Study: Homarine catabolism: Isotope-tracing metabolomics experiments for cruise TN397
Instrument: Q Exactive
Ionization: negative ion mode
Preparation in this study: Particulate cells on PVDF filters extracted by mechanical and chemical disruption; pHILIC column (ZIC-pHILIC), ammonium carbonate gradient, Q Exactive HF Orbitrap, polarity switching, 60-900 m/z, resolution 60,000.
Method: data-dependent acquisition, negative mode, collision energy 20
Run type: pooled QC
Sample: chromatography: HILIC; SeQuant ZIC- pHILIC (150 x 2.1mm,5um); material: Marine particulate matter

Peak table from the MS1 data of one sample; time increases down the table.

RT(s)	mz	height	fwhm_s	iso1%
472	159.0668	1.4e5	6	-
472	173.0825	1.2e5	2	-
472	177.0776	1.2e5	2	-
472	125.0346	1.1e5	4	-
472	112.0396	1.1e5	2	-
473	96.9763	4.1e5	3	-
473	80.8772	2.2e5	6	-
473	78.8807	1.8e5	2	-
474	61.0173	4.6e5	2	-
474	61.0006	3.3e5	7	-
474	139.0157	1.4e5	22	-
477	301.8886	1.8e5	3	-
477	195.9974	1.2e5	9	-
477	197.9954	1.3e5	9	-
478	96.9763	4.3e5	6	-
480	116.0706	6.0e5	13	-
481	122.0349	1.4e5	5	-
482	61.0174	3.7e5	1	-
482	66.0085	1.7e5	1	-
482	80.8772	1.3e5	3	-
482	61.0167	7.0e5	2	-
482	80.9536	1.2e5	2	-
483	267.0738	2.7e5	21	-
484	102.0549	2.0e5	150	-
486	61.0013	1.7e5	2	-
486	124.0506	6.6e5	2	-
486	95.0239	6.4e5	1	-
486	108.0192	5.4e5	1	-
486	111.0553	4.8e5	2	-
486	138.0664	4.3e5	1	-
486	93.0083	4.0e5	1	-
486	112.0506	3.8e5	2	-
486	96.0556	3.7e5	2	-
486	124.9904	3.5e5	2	-
486	84.0192	3.1e5	2	-
486	172.0622	3.0e5	1	-
486	98.9548	2.9e5	1	-
486	67.0289	2.6e5	2	-
486	99.0189	2.3e5	2	-
486	111.0189	2.1e5	2	-
486	125.0346	2.1e5	2	-
486	135.0554	2.1e5	1	-
486	113.0346	1.9e5	2	-
486	65.9973	1.8e5	2	-
486	116.0244	1.8e5	2	-
486	187.0620	1.5e5	2	-
486	93.0195	1.4e5	1	-
486	173.0461	1.3e5	2	-
486	165.0775	1.3e5	2	-
486	115.0502	1.2e5	2	-
486	89.0133	1.2e5	2	-
486	151.0505	1.2e5	2	-
486	138.0300	1.1e5	2	-
486	123.0554	6.7e5	2	-
486	147.0668	6.7e5	1	-
486	108.0556	6.1e5	1	-
486	157.0512	5.7e5	1	-
486	135.0667	5.1e5	1	-
486	175.0619	4.9e5	1	-
486	171.0670	4.8e5	1	-
486	150.0665	4.8e5	1	-
486	159.0669	4.7e5	1	-
486	130.0401	4.7e5	1	-
486	61.0007	4.0e5	10	-
486	110.0349	3.7e5	2	-
486	149.0460	3.4e5	1	-
486	134.0714	3.4e5	1	-
486	61.1152	3.3e5	2	-
486	162.0665	3.2e5	1	-
486	177.0776	3.2e5	1	-
486	173.0826	3.1e5	1	-
486	146.0715	2.9e5	1	-
486	110.0713	2.9e5	2	-
486	186.0780	2.8e5	1	-
486	119.0240	2.8e5	1	-
486	189.0777	2.5e5	1	-
486	98.0236	2.5e5	2	-
486	200.0938	2.4e5	2	-
486	144.0558	2.3e5	1	-
486	133.0398	2.2e5	1	-
486	94.0399	2.2e5	2	-
486	202.0731	2.1e5	1	-
486	184.0623	2.0e5	1	-
486	161.0461	2.0e5	1	-
486	69.0082	1.9e5	1	-
486	161.0825	1.8e5	1	-
486	216.0890	1.8e5	2	-
486	139.0504	1.7e5	2	-
486	137.0347	1.7e5	1	-
486	198.0781	1.6e5	1	-
486	104.0243	1.6e5	1	-
486	127.0503	1.6e5	1	-
486	174.0779	1.6e5	1	-
486	191.0933	1.6e5	2	-
486	117.0196	1.6e5	1	-
486	140.0456	1.5e5	1	-
486	98.0348	1.5e5	1	-
486	152.0458	1.5e5	2	-
486	190.0729	1.5e5	1	-
486	146.0352	1.4e5	1	-
486	160.0509	1.4e5	1	-
486	158.0464	1.3e5	2	-
486	164.0822	1.3e5	2	-
486	185.0826	1.3e5	1	-
486	148.0620	1.3e5	2	-
486	137.0459	1.2e5	1	-
486	162.0777	1.2e5	2	-
486	123.0189	1.1e5	1	-
486	87.0076	1.1e5	4	-
488	98.9656	1.3e5	2	-
489	98.9657	1.6e5	2	-
489	74.9926	2.2e5	42	-
490	107.0357	2.1e5	2	-
491	98.9657	2.3e5	2	-
492	61.1152	1.7e5	1	-
492	148.0507	6.8e5	1	-
492	163.0618	5.9e5	1	-
492	122.0349	5.7e5	1	-
492	105.0447	5.6e5	1	-
492	136.0507	5.5e5	1	-
492	147.0668	4.9e5	1	-
492	157.0512	4.7e5	1	-
492	90.0086	4.5e5	1	-
492	123.0554	4.5e5	1	-
492	171.0669	4.5e5	1	-
492	159.0668	4.4e5	1	-
492	108.0556	4.2e5	1	-
492	66.0085	4.1e5	1	-
492	130.0400	4.0e5	1	-
492	95.0239	3.9e5	1	-
492	61.0172	3.8e5	1	-
492	150.0664	3.7e5	1	-
492	124.0506	3.6e5	1	-
492	135.0667	3.6e5	1	-
492	175.0619	3.3e5	1	-
492	108.0192	2.9e5	1	-
492	162.0665	2.9e5	1	-
492	186.0780	2.8e5	1	-
492	173.0826	2.7e5	1	-
492	138.0664	2.6e5	1	-
492	177.0775	2.6e5	1	-
492	160.0621	2.6e5	1	-
492	146.0715	2.5e5	1	-
492	96.0556	2.4e5	1	-
492	134.0714	2.4e5	1	-
492	172.0621	2.3e5	1	-
492	189.0777	2.3e5	1	-
492	93.0083	2.1e5	1	-
492	149.0460	2.0e5	1	-
492	202.0731	2.0e5	1	-
492	144.0558	2.0e5	1	-
492	200.0938	1.9e5	1	-
492	119.0241	1.9e5	1	-
492	133.0398	1.8e5	1	-
492	110.0713	1.8e5	2	-
492	161.0459	1.7e5	1	-
492	84.0192	1.7e5	1	-
492	94.0399	1.6e5	2	-
492	187.0620	1.6e5	1	-
492	98.9547	1.6e5	1	-
492	174.0778	1.5e5	2	-
492	184.0623	1.5e5	1	-
492	116.0244	1.5e5	1	-
492	112.0396	1.5e5	1	-
492	216.0889	1.4e5	1	-
492	137.0347	1.4e5	1	-
492	198.0781	1.4e5	1	-
492	151.0616	1.3e5	2	-
492	173.0461	1.3e5	2	-
492	161.0823	1.2e5	1	-
492	160.0508	1.2e5	1	-
492	125.0347	1.2e5	1	-
492	135.0554	1.2e5	1	-
492	139.0505	1.1e5	1	-
492	117.0191	1.1e5	1	-
493	98.9657	3.3e5	1	-
493	254.8821	4.3e5	13	-
493	252.8842	4.0e5	13	-
493	84.0079	1.1e5	45	-
493	61.0010	1.6e5	1	-
494	98.9657	3.3e5	1	-
495	61.0167	4.9e5	4	-
495	122.0349	1.4e5	3	-
496	98.9657	3.8e5	2	-
497	136.0507	6.8e5	1	-
497	122.0350	6.5e5	1	-
497	66.0085	6.0e5	1	-
497	147.0668	5.3e5	1	-
497	123.0554	5.2e5	1	-
497	105.0447	5.1e5	1	-
497	163.0618	4.9e5	1	-
497	90.0086	4.8e5	1	-
497	108.0556	4.6e5	1	-
497	171.0670	4.6e5	1	-
497	159.0669	4.5e5	1	-
497	95.0240	4.4e5	1	-
497	135.0667	4.3e5	1	-
497	150.0665	4.1e5	1	-
497	157.0512	4.0e5	1	-
497	175.0620	3.7e5	1	-
497	108.0192	3.3e5	1	-
497	160.0621	3.3e5	1	-
497	173.0826	3.0e5	1	-
497	149.0461	2.8e5	1	-
497	112.0506	2.7e5	1	-
497	162.0666	2.7e5	1	-
497	146.0715	2.5e5	1	-
497	138.0664	2.4e5	1	-
497	96.0556	2.4e5	1	-
497	186.0780	2.4e5	1	-
497	177.0776	2.3e5	1	-
497	98.9548	2.3e5	1	-
497	189.0777	2.2e5	1	-
497	134.0715	2.1e5	1	-
497	197.8075	2.1e5	1	-
497	93.0083	2.1e5	1	-
497	172.0622	2.1e5	1	-
497	144.0558	2.1e5	1	-
497	84.0192	2.1e5	1	-
497	200.0938	1.9e5	2	-
497	112.0397	1.9e5	1	-
497	94.0400	1.9e5	2	-
497	125.0347	1.9e5	1	-
497	119.0240	1.8e5	1	-
497	184.0623	1.8e5	1	-
497	225.0892	1.7e5	2	-
497	202.0731	1.6e5	1	-
497	161.0826	1.6e5	1	-
497	174.0778	1.6e5	1	-
497	195.8106	1.5e5	1	-
497	198.0782	1.5e5	1	-
497	133.0398	1.5e5	1	-
497	151.0617	1.5e5	1	-
497	190.0730	1.4e5	1	-
497	104.0243	1.4e5	1	-
497	161.0459	1.4e5	1	-
497	178.0616	1.3e5	2	-
497	135.0555	1.3e5	1	-
497	117.0192	1.3e5	1	-
497	187.0621	1.3e5	1	-
497	216.0891	1.2e5	2	-
497	69.0082	1.2e5	1	-
497	173.0463	1.2e5	1	-
497	152.0458	1.2e5	1	-
497	185.0826	1.2e5	2	-
497	146.0352	1.1e5	1	-
497	140.0457	1.1e5	1	-
497	137.0459	1.1e5	1	-
498	98.9657	5.0e5	3	-
498	74.9926	2.0e5	21	-
499	66.0085	7.0e5	1	-
499	147.0668	6.7e5	1	8
499	90.0086	6.6e5	1	-
499	171.0670	6.4e5	1	-
499	81.0446	6.4e5	1	-
499	105.0447	6.2e5	1	-
499	159.0669	5.7e5	1	-
499	157.0512	5.7e5	1	-
499	130.0401	5.6e5	1	-
499	135.0667	5.3e5	1	-
499	95.0239	5.3e5	1	-
499	150.0665	5.2e5	1	-
499	124.0506	5.2e5	1	-
499	123.0554	5.1e5	1	-
499	108.0556	5.1e5	1	-
499	68.0130	5.1e5	2	-
499	175.0619	4.9e5	1	-
499	108.0192	4.5e5	1	-
499	160.0621	4.0e5	1	-
499	162.0665	3.9e5	1	-
499	173.0826	3.6e5	1	-
499	197.8075	3.5e5	1	-
499	111.0553	3.5e5	1	-
499	138.0664	3.4e5	1	-
499	146.0715	3.3e5	1	-
499	186.0780	3.2e5	1	-
499	177.0776	3.2e5	1	-
499	172.0623	3.1e5	1	-
499	134.0714	3.1e5	1	-
499	112.0506	3.0e5	1	-
499	84.0192	3.0e5	1	-
499	93.0083	2.9e5	1	-
499	96.0556	2.9e5	1	-
499	149.0460	2.8e5	1	-
499	144.0559	2.7e5	1	-
499	119.0241	2.7e5	1	-
499	179.0568	2.7e5	1	-
499	98.9548	2.7e5	1	-
499	200.0938	2.5e5	1	-
499	195.8105	2.5e5	1	-
499	189.0777	2.5e5	1	-
499	94.0399	2.4e5	1	-
499	184.0623	2.4e5	1	-
499	202.0732	2.4e5	1	-
499	161.0461	2.3e5	1	-
499	112.0398	2.3e5	1	-
499	225.0893	2.2e5	1	-
499	125.0347	2.1e5	1	-
499	187.0620	1.9e5	1	-
499	151.0617	1.9e5	1	-
499	174.0779	1.9e5	1	-
499	133.0398	1.9e5	1	-
499	198.0782	1.9e5	1	-
499	135.0554	1.8e5	1	-
499	116.0244	1.8e5	1	-
499	117.0195	1.7e5	1	-
499	160.0509	1.6e5	1	-
499	191.0934	1.6e5	1	-
499	216.0889	1.6e5	1	-
499	104.0243	1.6e5	1	-
499	161.0825	1.5e5	1	-
499	113.0346	1.5e5	1	-
499	172.0277	1.5e5	1	-
499	137.0460	1.5e5	1	-
499	164.0458	1.5e5	1	-
499	178.0616	1.5e5	1	-
499	162.0777	1.5e5	1	-
499	199.8048	1.5e5	1	-
499	137.0347	1.5e5	1	-
499	98.0348	1.4e5	1	-
499	65.9974	1.4e5	2	-
499	190.0729	1.4e5	1	-
499	185.0828	1.4e5	1	-
499	69.0082	1.4e5	1	-
499	146.0352	1.4e5	1	-
499	178.0726	1.4e5	1	-
499	94.0035	1.4e5	1	-
499	203.0934	1.3e5	2	-
499	140.0456	1.3e5	1	-
499	148.0620	1.3e5	1	-
499	67.0289	1.3e5	1	-
499	139.0504	1.3e5	1	-
499	154.0614	1.3e5	1	-
499	127.0503	1.3e5	1	-
499	158.0465	1.2e5	1	-
499	94.0287	1.2e5	1	-
499	164.0823	1.2e5	1	-
499	201.0779	1.2e5	1	-
499	152.0457	1.1e5	1	-
499	165.0775	1.1e5	1	-
499	123.0190	1.1e5	1	-
499	173.0462	1.1e5	1	-
499	115.0502	1.1e5	1	-
499	204.0887	1.1e5	1	-
501	145.0511	4.9e5	1	-
501	131.0354	4.6e5	1	5
501	133.0510	4.4e5	1	-
501	134.0350	4.0e5	1	-
501	118.0400	3.2e5	1	-
501	147.0668	2.5e5	1	-
501	90.0087	2.5e5	1	-
501	171.0670	2.1e5	1	-
501	61.1153	1.9e5	2	-
501	108.0556	1.8e5	1	-
501	135.0667	1.7e5	1	-
501	175.0619	1.6e5	1	-
501	173.0826	1.3e5	1	-
501	160.0621	1.2e5	1	-
501	197.8075	1.1e5	1	-
504	61.0166	3.6e5	7	-
508	145.0511	6.8e5	1	-
508	120.0557	5.4e5	2	-
508	131.0354	5.4e5	1	8
508	134.0350	4.7e5	1	-
508	133.0510	4.7e5	1	-
508	92.0243	4.4e5	8	5
508	148.0508	4.3e5	1	-
508	118.0400	4.2e5	1	-
508	122.0349	4.1e5	1	-
508	136.0507	4.0e5	1	-
508	163.0618	3.4e5	2	-
508	171.0670	3.2e5	1	-
508	147.0668	3.2e5	1	-
508	66.0085	3.1e5	1	-
508	90.0086	2.9e5	1	-
508	157.0512	2.8e5	1	-
508	159.0669	2.8e5	1	-
508	135.0667	2.6e5	1	-
508	175.0619	2.4e5	1	-
508	150.0665	2.3e5	1	-
508	108.0192	2.3e5	1	-
508	108.0556	2.3e5	1	-
508	197.8075	2.0e5	1	-
508	195.8105	1.8e5	2	-
508	160.0621	1.8e5	2	-
508	186.0779	1.6e5	1	-
508	146.0715	1.5e5	1	-
508	179.0568	1.5e5	1	-
508	138.0664	1.4e5	1	-
508	162.0666	1.4e5	2	-
508	173.0826	1.4e5	1	-
508	84.0192	1.4e5	1	-
508	177.0776	1.3e5	1	-
508	189.0776	1.3e5	1	-
508	161.0459	1.3e5	2	-
508	172.0622	1.2e5	1	-
508	199.8047	1.2e5	2	-
508	149.0456	1.2e5	2	-
508	144.0558	1.1e5	2	-
508	202.0730	1.1e5	1	-
